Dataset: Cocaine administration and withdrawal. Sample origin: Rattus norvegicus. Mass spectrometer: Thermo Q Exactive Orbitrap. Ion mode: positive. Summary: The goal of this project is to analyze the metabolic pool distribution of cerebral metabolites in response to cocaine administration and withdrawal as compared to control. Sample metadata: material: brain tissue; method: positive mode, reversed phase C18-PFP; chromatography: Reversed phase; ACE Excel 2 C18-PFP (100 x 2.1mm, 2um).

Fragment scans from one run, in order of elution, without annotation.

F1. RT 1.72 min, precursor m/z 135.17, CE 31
S [>30%]: [89.14]
M [10-30%]: [118.08]

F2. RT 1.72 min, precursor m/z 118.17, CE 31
S [>30%]: [72.12]

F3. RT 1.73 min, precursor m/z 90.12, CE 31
S [>30%]: [61.85, 72.12]
M [10-30%]: [60.63]
W [<10%]: [73.26]

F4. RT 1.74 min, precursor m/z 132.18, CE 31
S [>30%]: [86.17]

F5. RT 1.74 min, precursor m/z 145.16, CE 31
S [>30%]: [85.14, 127.07]
W [<10%]: [86.12, 103.19]

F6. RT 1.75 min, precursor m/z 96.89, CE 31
S [>30%]: [69.21, 79.13]
M [10-30%]: [97.20]
W [<10%]: [55.15, 67.10]

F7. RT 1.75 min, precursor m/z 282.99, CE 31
S [>30%]: [137.07]

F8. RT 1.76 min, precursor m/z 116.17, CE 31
S [>30%]: [70.12]
W [<10%]: [84.10]

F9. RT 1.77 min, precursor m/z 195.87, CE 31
S [>30%]: [163.99, 178.07]
M [10-30%]: [138.17, 149.08, 154.12, 179.04]
W [<10%]: [89.14, 133.11, 137.16, 177.08]

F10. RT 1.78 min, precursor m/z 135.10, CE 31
S [>30%]: [89.16]

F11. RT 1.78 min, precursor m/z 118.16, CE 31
S [>30%]: [72.12]

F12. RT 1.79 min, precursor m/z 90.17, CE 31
S [>30%]: [61.52, 62.22, 72.12]
W [<10%]: [73.08]

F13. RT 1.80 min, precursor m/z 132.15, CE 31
S [>30%]: [86.14]

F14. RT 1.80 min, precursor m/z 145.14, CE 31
S [>30%]: [85.12, 127.07]
W [<10%]: [86.19, 103.15]

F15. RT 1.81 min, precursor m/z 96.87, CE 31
S [>30%]: [69.05, 79.13]
M [10-30%]: [55.13, 97.22]
W [<10%]: [81.13]

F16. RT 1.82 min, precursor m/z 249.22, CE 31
S [>30%]: [137.12, 178.13]
M [10-30%]: [81.20, 85.17, 95.17, 113.16, 122.11, 138.20, 221.24, 249.22]
W [<10%]: [109.05, 121.16, 176.17, 179.12]

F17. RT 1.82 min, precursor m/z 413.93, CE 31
S [>30%]: [260.08, 277.88]
M [10-30%]: [137.10, 224.06, 241.97]
W [<10%]: [200.15, 218.06]

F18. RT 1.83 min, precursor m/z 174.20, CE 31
S [>30%]: [128.16]
M [10-30%]: [127.17]
W [<10%]: [129.21, 157.15]

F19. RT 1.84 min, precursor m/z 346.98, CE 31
S [>30%]: [174.26]
W [<10%]: [128.18]

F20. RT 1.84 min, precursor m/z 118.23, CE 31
S [>30%]: [72.11]

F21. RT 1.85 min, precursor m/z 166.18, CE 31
S [>30%]: [120.16]

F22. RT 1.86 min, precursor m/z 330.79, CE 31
S [>30%]: [166.08]
W [<10%]: [120.09]

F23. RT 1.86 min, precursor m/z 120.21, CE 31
S [>30%]: [74.06, 93.22, 103.24, 120.19]
M [10-30%]: [72.24, 102.18]
W [<10%]: [73.33]

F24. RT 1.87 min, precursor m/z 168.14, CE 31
S [>30%]: [121.10]
M [10-30%]: [120.11]
W [<10%]: [122.13, 150.01]

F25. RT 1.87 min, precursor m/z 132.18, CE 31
S [>30%]: [86.14]

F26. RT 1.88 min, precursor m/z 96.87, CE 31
S [>30%]: [69.10, 79.14]
M [10-30%]: [55.16]

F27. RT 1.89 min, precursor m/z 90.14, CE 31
S [>30%]: [61.94, 72.12]
W [<10%]: [60.44, 61.05, 73.23]

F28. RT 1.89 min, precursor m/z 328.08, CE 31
S [>30%]: [310.16]

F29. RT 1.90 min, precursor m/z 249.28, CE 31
S [>30%]: [137.14, 178.17]
M [10-30%]: [81.10, 85.19, 95.20, 113.16, 122.18, 138.15, 221.18, 249.22]
W [<10%]: [109.17, 121.20, 176.19, 179.13]

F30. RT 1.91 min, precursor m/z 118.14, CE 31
S [>30%]: [72.15]

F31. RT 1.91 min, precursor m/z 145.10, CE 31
S [>30%]: [85.12, 127.05]
W [<10%]: [86.17, 103.15]

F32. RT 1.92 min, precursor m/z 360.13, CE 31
S [>30%]: [198.10]

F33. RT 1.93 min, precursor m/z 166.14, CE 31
S [>30%]: [120.12]
W [<10%]: [149.09]

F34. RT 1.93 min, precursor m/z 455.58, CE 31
S [>30%]: [157.23, 185.12, 265.19, 337.66, 436.60, 437.43, 442.20]
M [10-30%]: [156.10, 271.35, 280.40, 293.11, 374.09, 382.62, 445.64]

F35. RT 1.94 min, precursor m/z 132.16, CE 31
S [>30%]: [86.13]

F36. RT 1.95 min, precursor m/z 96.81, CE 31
S [>30%]: [54.99, 69.13, 79.10]
M [10-30%]: [68.48]
W [<10%]: [67.23, 97.20]

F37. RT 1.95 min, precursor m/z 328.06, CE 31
S [>30%]: [310.15]

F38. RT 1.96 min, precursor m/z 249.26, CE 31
S [>30%]: [137.15, 178.13]
M [10-30%]: [85.20, 95.10, 113.18, 122.20, 221.23, 249.22]
W [<10%]: [81.11, 121.14, 138.13, 176.18, 179.24, 193.33]

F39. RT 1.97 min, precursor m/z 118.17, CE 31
S [>30%]: [72.17]

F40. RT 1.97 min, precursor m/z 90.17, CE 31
S [>30%]: [62.02, 72.11]
M [10-30%]: [61.19]
W [<10%]: [73.15]

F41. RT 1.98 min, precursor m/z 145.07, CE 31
S [>30%]: [85.11, 127.05]
W [<10%]: [86.10, 103.12]

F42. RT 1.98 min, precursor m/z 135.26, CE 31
S [>30%]: [89.14]

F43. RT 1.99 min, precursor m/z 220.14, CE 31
S [>30%]: [90.11, 202.07]
M [10-30%]: [184.12]
W [<10%]: [116.13, 174.12]

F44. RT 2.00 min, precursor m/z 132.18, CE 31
S [>30%]: [86.16]

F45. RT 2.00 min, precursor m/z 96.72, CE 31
S [>30%]: [55.16, 68.06, 69.14, 79.16, 96.92]
M [10-30%]: [67.39]
W [<10%]: [57.39]

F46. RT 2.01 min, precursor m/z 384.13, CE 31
S [>30%]: [252.11]
W [<10%]: [253.11]

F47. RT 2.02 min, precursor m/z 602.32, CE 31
S [>30%]: [503.48, 540.12, 540.91]
M [10-30%]: [380.29, 504.40, 555.95, 563.78, 564.78, 572.05, 586.41]
W [<10%]: [303.15, 348.06, 534.34, 589.29]

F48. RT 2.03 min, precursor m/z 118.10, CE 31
S [>30%]: [72.14]

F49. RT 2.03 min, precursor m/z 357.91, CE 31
S [>30%]: [196.08]
M [10-30%]: [340.15]
W [<10%]: [339.28, 341.06]

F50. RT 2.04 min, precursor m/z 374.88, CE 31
S [>30%]: [340.07, 357.31, 358.09]
W [<10%]: [272.29, 273.49, 284.24, 289.25, 314.26, 315.34, 328.31, 346.39, 356.25, 363.03, 365.20]

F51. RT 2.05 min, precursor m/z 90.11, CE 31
S [>30%]: [61.19, 62.01, 72.04]
W [<10%]: [73.18, 90.08]

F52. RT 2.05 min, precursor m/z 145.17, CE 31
S [>30%]: [85.12, 127.07]
W [<10%]: [86.18, 103.17]

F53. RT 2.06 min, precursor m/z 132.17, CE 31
S [>30%]: [86.28]

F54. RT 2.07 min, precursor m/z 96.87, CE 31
S [>30%]: [55.07, 69.16, 79.08]
M [10-30%]: [68.21]
W [<10%]: [67.16, 97.16]

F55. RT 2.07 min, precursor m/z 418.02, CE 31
S [>30%]: [400.10]

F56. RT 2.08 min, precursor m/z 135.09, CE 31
S [>30%]: [89.12]

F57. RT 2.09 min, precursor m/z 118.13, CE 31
S [>30%]: [72.12]

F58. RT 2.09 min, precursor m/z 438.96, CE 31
S [>30%]: [223.12]
M [10-30%]: [152.11, 224.12]

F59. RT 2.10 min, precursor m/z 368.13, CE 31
S [>30%]: [252.08]

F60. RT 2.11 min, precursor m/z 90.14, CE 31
S [>30%]: [61.55, 62.17, 72.12]
M [10-30%]: [60.40]
W [<10%]: [73.23]

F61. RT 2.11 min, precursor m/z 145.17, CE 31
S [>30%]: [85.10, 127.05]
W [<10%]: [86.12, 103.24]

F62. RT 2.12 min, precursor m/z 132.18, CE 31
S [>30%]: [86.15]

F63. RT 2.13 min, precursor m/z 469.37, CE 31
S [>30%]: [157.28, 185.01]
M [10-30%]: [156.62, 256.12, 451.49, 454.59]
W [<10%]: [158.21, 186.13, 271.37, 405.54, 422.06, 423.34, 448.42]

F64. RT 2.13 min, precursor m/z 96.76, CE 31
S [>30%]: [69.05, 79.17]
M [10-30%]: [97.09]
W [<10%]: [55.22]

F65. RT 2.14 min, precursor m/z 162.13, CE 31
S [>30%]: [116.12, 130.09, 143.13, 144.09, 145.16]
M [10-30%]: [105.09, 115.08, 117.16, 119.18, 129.22, 132.06, 133.14, 134.21, 162.10]

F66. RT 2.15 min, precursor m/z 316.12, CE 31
S [>30%]: [270.16]
M [10-30%]: [271.11]

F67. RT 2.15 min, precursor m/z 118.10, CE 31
S [>30%]: [72.13]

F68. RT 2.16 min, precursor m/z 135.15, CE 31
S [>30%]: [89.27]

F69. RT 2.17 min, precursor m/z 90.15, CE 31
S [>30%]: [61.49, 62.19, 72.09]
W [<10%]: [60.32, 73.14]

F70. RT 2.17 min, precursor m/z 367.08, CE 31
S [>30%]: [349.15]
M [10-30%]: [229.15, 331.17]

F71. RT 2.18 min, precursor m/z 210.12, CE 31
S [>30%]: [192.15, 193.11]
M [10-30%]: [191.11]

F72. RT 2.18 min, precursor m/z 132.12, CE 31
S [>30%]: [86.14]

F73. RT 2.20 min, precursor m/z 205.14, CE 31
S [>30%]: [188.08]

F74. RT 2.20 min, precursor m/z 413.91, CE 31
S [>30%]: [188.09, 205.11, 210.10]
M [10-30%]: [192.15, 209.09]
W [<10%]: [191.15, 193.16]

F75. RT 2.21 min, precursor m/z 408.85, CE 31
S [>30%]: [205.08]
M [10-30%]: [188.13]

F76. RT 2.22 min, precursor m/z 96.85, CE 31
S [>30%]: [67.21]

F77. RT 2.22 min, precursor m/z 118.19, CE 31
S [>30%]: [72.11]

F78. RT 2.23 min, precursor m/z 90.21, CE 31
S [>30%]: [61.93, 72.12]
M [10-30%]: [60.95]
W [<10%]: [73.28, 90.14]

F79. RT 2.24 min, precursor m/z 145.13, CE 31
S [>30%]: [85.11, 118.06, 127.06]
W [<10%]: [86.18, 103.16]

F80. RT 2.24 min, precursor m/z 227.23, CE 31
S [>30%]: [209.17]
W [<10%]: [100.15]

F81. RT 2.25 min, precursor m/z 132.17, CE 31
S [>30%]: [86.14]

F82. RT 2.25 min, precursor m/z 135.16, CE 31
S [>30%]: [89.12]

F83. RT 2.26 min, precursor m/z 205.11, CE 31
S [>30%]: [188.10]
M [10-30%]: [187.36]

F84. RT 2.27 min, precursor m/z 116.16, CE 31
S [>30%]: [70.09]
W [<10%]: [84.06]

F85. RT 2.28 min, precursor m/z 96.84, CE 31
S [>30%]: [54.96, 67.07, 69.17, 79.19, 97.13]
M [10-30%]: [68.24]
W [<10%]: [70.20, 88.04]

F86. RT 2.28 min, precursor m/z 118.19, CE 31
S [>30%]: [72.15]

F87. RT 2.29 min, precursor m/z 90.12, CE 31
S [>30%]: [62.05, 72.06]
M [10-30%]: [61.14]
W [<10%]: [73.10]

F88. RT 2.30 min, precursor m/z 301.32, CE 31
S [>30%]: [145.13, 201.15, 244.23]
M [10-30%]: [159.13, 160.16, 203.30, 220.23, 245.21]
W [<10%]: [101.12, 202.15, 221.28, 229.13, 230.22, 242.22]

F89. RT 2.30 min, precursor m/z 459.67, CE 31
S [>30%]: [156.10, 368.06, 443.29, 446.11, 450.57]
M [10-30%]: [412.34, 427.27]
W [<10%]: [157.17, 358.25, 377.31, 395.60, 407.08, 413.17, 438.55]

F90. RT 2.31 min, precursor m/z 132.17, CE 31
S [>30%]: [86.25]

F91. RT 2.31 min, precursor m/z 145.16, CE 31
S [>30%]: [85.15, 127.06]
W [<10%]: [86.11]
